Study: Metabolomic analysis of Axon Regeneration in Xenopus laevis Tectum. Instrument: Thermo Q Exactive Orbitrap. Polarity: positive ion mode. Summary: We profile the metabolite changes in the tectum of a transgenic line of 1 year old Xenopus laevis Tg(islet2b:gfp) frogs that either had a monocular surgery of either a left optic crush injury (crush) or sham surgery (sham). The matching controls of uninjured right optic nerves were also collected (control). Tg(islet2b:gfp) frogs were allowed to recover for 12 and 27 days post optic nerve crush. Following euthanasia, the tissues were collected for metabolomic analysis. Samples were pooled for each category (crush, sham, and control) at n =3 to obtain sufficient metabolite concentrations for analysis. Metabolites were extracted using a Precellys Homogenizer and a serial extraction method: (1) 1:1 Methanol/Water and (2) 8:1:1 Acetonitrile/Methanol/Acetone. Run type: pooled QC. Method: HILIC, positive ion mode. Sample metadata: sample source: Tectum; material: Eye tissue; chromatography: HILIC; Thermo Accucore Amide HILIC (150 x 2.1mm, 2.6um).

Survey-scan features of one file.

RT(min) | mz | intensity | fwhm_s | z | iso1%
0.11 | 144.9817 | 3.0e5 | 3 | - | -
0.11 | 146.9798 | 1.4e5 | 3 | - | -
0.11 | 107.9668 | 5.8e4 | 5 | - | -
0.11 | 121.9742 | 5.0e4 | 3 | - | -
0.11 | 193.1807 | 3.0e4 | 4 | - | -
0.11 | 301.0738 | 3.0e4 | 5 | - | -
0.16 | 203.1746 | 2.0e5 | 3 | - | -
0.16 | 208.1171 | 6.9e4 | 4 | - | -
0.16 | 90.9768 | 6.3e4 | 3 | - | -
0.16 | 250.2003 | 2.5e4 | 6 | - | -
0.23 | 95.0604 | 2.1e5 | 6 | - | -
0.23 | 89.1156 | 8.1e4 | 6 | - | -
0.23 | 763.3757 | 2.7e4 | 8 | - | -
0.25 | 102.1277 | 2.5e5 | 7 | 1 | 6
0.25 | 103.0947 | 1.9e5 | 6 | - | -
0.25 | 97.0761 | 1.2e5 | 7 | - | -
0.25 | 100.1121 | 1.1e5 | 7 | - | -
0.25 | 101.1074 | 8.8e4 | 7 | - | -
0.25 | 105.1039 | 7.6e4 | 7 | - | -
0.25 | 94.0652 | 6.3e4 | 7 | - | -
0.25 | 85.0763 | 3.1e4 | 8 | - | -
0.25 | 90.0915 | 3.0e4 | 8 | - | -
0.25 | 99.0918 | 2.4e4 | 9 | - | -
0.28 | 144.9815 | 3.9e5 | 4 | - | -
0.28 | 300.3245 | 3.7e5 | 8 | 1 | 21
0.28 | 233.2002 | 3.3e5 | 16 | - | -
0.28 | 127.1226 | 3.2e5 | 7 | - | -
0.28 | 153.1379 | 3.0e5 | 7 | 1 | 7
0.28 | 203.1744 | 2.9e5 | 7 | - | -
0.28 | 365.1553 | 2.7e5 | 7 | - | -
0.28 | 116.1067 | 2.6e5 | 7 | - | -
0.28 | 132.1014 | 2.6e5 | 7 | - | -
0.28 | 342.3348 | 2.5e5 | 7 | 1 | 22
0.28 | 118.0860 | 2.3e5 | 6 | - | -
0.28 | 318.2907 | 2.3e5 | 13 | - | -
0.28 | 79.9900 | 2.1e5 | 4 | - | -
0.28 | 321.1293 | 2.0e5 | 7 | 1 | 14
0.28 | 155.1438 | 2.0e5 | 6 | - | -
0.28 | 409.1812 | 1.9e5 | 7 | 1 | 20
0.28 | 104.1048 | 1.8e5 | 7 | - | -
0.28 | 107.9666 | 1.8e5 | 7 | - | -
0.28 | 90.9768 | 1.6e5 | 10 | - | -
0.28 | 453.2072 | 1.6e5 | 7 | 1 | 18
0.28 | 81.0450 | 1.6e5 | 7 | - | -
0.28 | 146.9797 | 1.5e5 | 5 | - | -
0.28 | 123.0787 | 1.4e5 | 8 | - | -
0.28 | 155.1284 | 1.3e5 | 7 | - | -
0.28 | 126.1273 | 1.3e5 | 7 | - | -
0.28 | 104.1087 | 1.3e5 | 7 | - | -
0.28 | 228.2676 | 1.2e5 | 10 | - | -
0.28 | 277.1035 | 1.2e5 | 6 | - | -
0.28 | 597.3368 | 1.1e5 | 7 | 1 | 30
0.28 | 553.3108 | 1.0e5 | 7 | 1 | 27
0.28 | 119.1176 | 1.0e5 | 7 | - | -
0.28 | 69.0452 | 1.0e5 | 4 | - | -
0.28 | 497.2332 | 9.3e4 | 7 | - | -
0.28 | 129.1382 | 9.1e4 | 7 | - | -
0.28 | 150.1271 | 8.8e4 | 4 | - | -
0.28 | 641.3629 | 8.7e4 | 7 | 1 | 41
0.28 | 80.9481 | 8.2e4 | 7 | - | -
0.28 | 631.2978 | 8.1e4 | 8 | 1 | 38
0.28 | 587.2717 | 8.0e4 | 7 | 1 | 27
0.28 | 195.1218 | 7.9e4 | 5 | - | -
0.28 | 129.1018 | 7.7e4 | 7 | - | -
0.28 | 160.1325 | 7.5e4 | 7 | - | -
0.28 | 202.1792 | 7.4e4 | 7 | - | -
0.28 | 675.3237 | 7.3e4 | 7 | - | -
0.28 | 312.2880 | 7.1e4 | 8 | - | -
0.28 | 543.2457 | 6.9e4 | 7 | - | -
0.28 | 91.0542 | 6.8e4 | 7 | - | -
0.28 | 255.1554 | 6.8e4 | 5 | - | -
0.28 | 108.0806 | 6.6e4 | 7 | - | -
0.28 | 233.0775 | 6.5e4 | 5 | - | -
0.28 | 251.1840 | 6.4e4 | 7 | - | -
0.28 | 314.3036 | 6.2e4 | 7 | - | -
0.28 | 270.2778 | 6.1e4 | 8 | - | -
0.28 | 685.3890 | 6.1e4 | 8 | - | -
0.28 | 509.2849 | 5.8e4 | 8 | - | -
0.28 | 136.1115 | 5.8e4 | 6 | - | -
0.28 | 104.1103 | 5.8e4 | 7 | - | -
0.28 | 330.3138 | 5.8e4 | 7 | - | -
0.28 | 301.0736 | 5.6e4 | 7 | - | -
0.28 | 148.1325 | 5.5e4 | 4 | - | -
0.28 | 165.1379 | 5.5e4 | 4 | - | -
0.28 | 73.0764 | 5.4e4 | 11 | - | -
0.28 | 122.0961 | 5.4e4 | 7 | - | -
0.28 | 302.2827 | 5.3e4 | 7 | - | -
0.28 | 320.2932 | 5.3e4 | 8 | - | -
0.28 | 340.3191 | 5.2e4 | 7 | - | -
0.28 | 117.1020 | 5.1e4 | 7 | - | -
0.28 | 114.1275 | 5.0e4 | 10 | - | -
0.28 | 121.9741 | 4.9e4 | 6 | - | -
0.28 | 541.2593 | 4.9e4 | 8 | - | -
0.28 | 270.3141 | 4.8e4 | 8 | - | -
0.28 | 188.1636 | 4.7e4 | 7 | - | -
0.28 | 104.1038 | 4.6e4 | 6 | - | -
0.28 | 174.1481 | 4.6e4 | 8 | - | -
0.28 | 123.9403 | 4.5e4 | 7 | - | -
0.28 | 141.1016 | 4.4e4 | 5 | - | -
0.28 | 120.0805 | 4.3e4 | 8 | - | -
0.28 | 303.1400 | 4.2e4 | 7 | - | -
0.28 | 144.1377 | 4.2e4 | 7 | - | -
0.28 | 106.0650 | 4.2e4 | 10 | - | -
0.28 | 119.0851 | 4.1e4 | 8 | - | -
0.28 | 368.3503 | 4.0e4 | 7 | - | -
0.28 | 193.1804 | 4.0e4 | 6 | - | -
0.28 | 611.3528 | 4.0e4 | 8 | - | -
0.28 | 567.3268 | 4.0e4 | 8 | - | -
0.28 | 585.2854 | 3.9e4 | 7 | - | -
0.28 | 183.1484 | 3.8e4 | 7 | - | -
0.28 | 134.0958 | 3.8e4 | 6 | - | -
0.28 | 172.9790 | 3.7e4 | 6 | - | -
0.28 | 140.0676 | 3.7e4 | 8 | - | -
0.28 | 655.3782 | 3.6e4 | 8 | - | -
0.28 | 228.2312 | 3.3e4 | 7 | - | -
0.28 | 143.1173 | 3.2e4 | 8 | - | -
0.28 | 729.4148 | 3.2e4 | 8 | - | -
0.28 | 523.3204 | 3.1e4 | 43 | - | -
0.28 | 254.2829 | 3.1e4 | 12 | - | -
0.28 | 186.1844 | 3.0e4 | 9 | - | -
0.28 | 162.1269 | 3.0e4 | 6 | - | -
0.28 | 172.1323 | 2.8e4 | 6 | - | -
0.28 | 677.3205 | 2.8e4 | 10 | - | -
0.28 | 499.2197 | 2.8e4 | 9 | - | -
0.28 | 272.2933 | 2.7e4 | 8 | - | -
0.28 | 214.2155 | 2.7e4 | 6 | - | -
0.28 | 164.1427 | 2.6e4 | 6 | - | -
0.28 | 370.3660 | 2.6e4 | 9 | - | -
0.28 | 130.1221 | 2.5e4 | 8 | - | -
0.28 | 176.1426 | 2.5e4 | 5 | - | -
0.28 | 240.9659 | 2.5e4 | 8 | - | -
0.28 | 545.2427 | 2.5e4 | 5 | - | -
0.28 | 200.1999 | 2.4e4 | 7 | - | -
0.30 | 173.0777 | 5.2e4 | 6 | - | -
0.42 | 126.1274 | 9.1e4 | 7 | - | -
0.42 | 114.1105 | 7.6e4 | 9 | - | -
0.42 | 129.1382 | 7.3e4 | 7 | - | -
0.42 | 719.3501 | 2.8e4 | 8 | - | -
0.42 | 145.1329 | 2.5e4 | 6 | - | -
0.43 | 87.0999 | 4.0e5 | 5 | - | -
0.43 | 111.0915 | 2.9e5 | 7 | - | -
0.43 | 102.1277 | 2.6e5 | 6 | - | -
0.43 | 103.0947 | 1.9e5 | 6 | - | -
0.43 | 95.0604 | 1.6e5 | 6 | - | -
0.43 | 123.0787 | 1.3e5 | 7 | - | -
0.43 | 97.0761 | 1.3e5 | 7 | - | -
0.43 | 107.9666 | 1.1e5 | 4 | - | -
0.43 | 100.1121 | 9.2e4 | 6 | - | -
0.43 | 101.1074 | 8.5e4 | 7 | - | -
0.43 | 105.1039 | 7.5e4 | 6 | - | -
0.43 | 94.0652 | 6.1e4 | 6 | - | -
0.43 | 80.9481 | 5.4e4 | 6 | - | -
0.43 | 108.0807 | 4.5e4 | 7 | - | -
0.43 | 90.0915 | 3.3e4 | 9 | - | -
0.43 | 119.1257 | 2.6e4 | 8 | - | -
0.47 | 75.1001 | 9.3e4 | 5 | - | -
0.47 | 81.0450 | 7.9e4 | 6 | - | -
0.47 | 69.0452 | 5.5e4 | 4 | - | -
0.48 | 282.3143 | 3.8e5 | 4 | 1 | 16
0.48 | 118.1224 | 3.7e5 | 7 | - | -
0.48 | 154.1333 | 3.4e5 | 4 | - | -
0.48 | 233.2002 | 3.3e5 | 7 | 1 | 15
0.48 | 300.3246 | 3.1e5 | 7 | 1 | 19
0.48 | 144.9816 | 3.1e5 | 4 | - | -
0.48 | 352.1808 | 2.9e5 | 8 | - | -
0.48 | 127.1226 | 2.7e5 | 4 | 1 | 8
0.48 | 118.0861 | 2.5e5 | 4 | - | -
0.48 | 346.3087 | 2.3e5 | 7 | 1 | 25
0.48 | 365.1556 | 2.3e5 | 4 | 1 | 13
0.48 | 153.1380 | 2.2e5 | 7 | - | -
0.48 | 342.3351 | 2.2e5 | 4 | 1 | 18
0.48 | 203.1745 | 2.1e5 | 7 | - | -
0.48 | 132.1015 | 2.0e5 | 4 | - | -
0.48 | 155.1439 | 1.8e5 | 4 | - | -
0.48 | 321.1296 | 1.7e5 | 4 | - | -
0.48 | 116.1068 | 1.7e5 | 4 | - | -
0.48 | 409.1816 | 1.7e5 | 4 | 1 | 19
0.48 | 324.1498 | 1.6e5 | 7 | - | -
0.48 | 155.1285 | 1.5e5 | 4 | - | -
0.48 | 146.9798 | 1.5e5 | 4 | - | -
0.48 | 337.1449 | 1.5e5 | 4 | 1 | 26
0.48 | 277.1128 | 1.3e5 | 8 | - | -
0.48 | 453.2076 | 1.2e5 | 4 | - | -
0.48 | 228.2676 | 1.2e5 | 7 | - | -
0.48 | 215.1246 | 1.2e5 | 4 | - | -
0.48 | 141.1380 | 1.1e5 | 8 | - | -
0.48 | 132.0028 | 1.1e5 | 4 | - | -
0.48 | 348.3245 | 1.0e5 | 4 | - | -
0.48 | 277.1037 | 1.0e5 | 4 | - | -
0.48 | 326.3765 | 1.0e5 | 7 | - | -
0.48 | 148.9928 | 9.5e4 | 7 | - | -
0.48 | 119.1177 | 9.3e4 | 4 | - | -
0.48 | 318.2776 | 9.2e4 | 7 | - | -
0.48 | 208.1171 | 7.9e4 | 4 | - | -
0.48 | 195.1220 | 7.8e4 | 5 | - | -
0.48 | 270.2780 | 7.2e4 | 4 | - | -
0.48 | 239.1478 | 7.0e4 | 9 | - | -
0.48 | 587.2719 | 7.0e4 | 7 | - | -
0.48 | 150.1272 | 6.9e4 | 4 | - | -
0.48 | 597.3369 | 6.9e4 | 7 | - | -
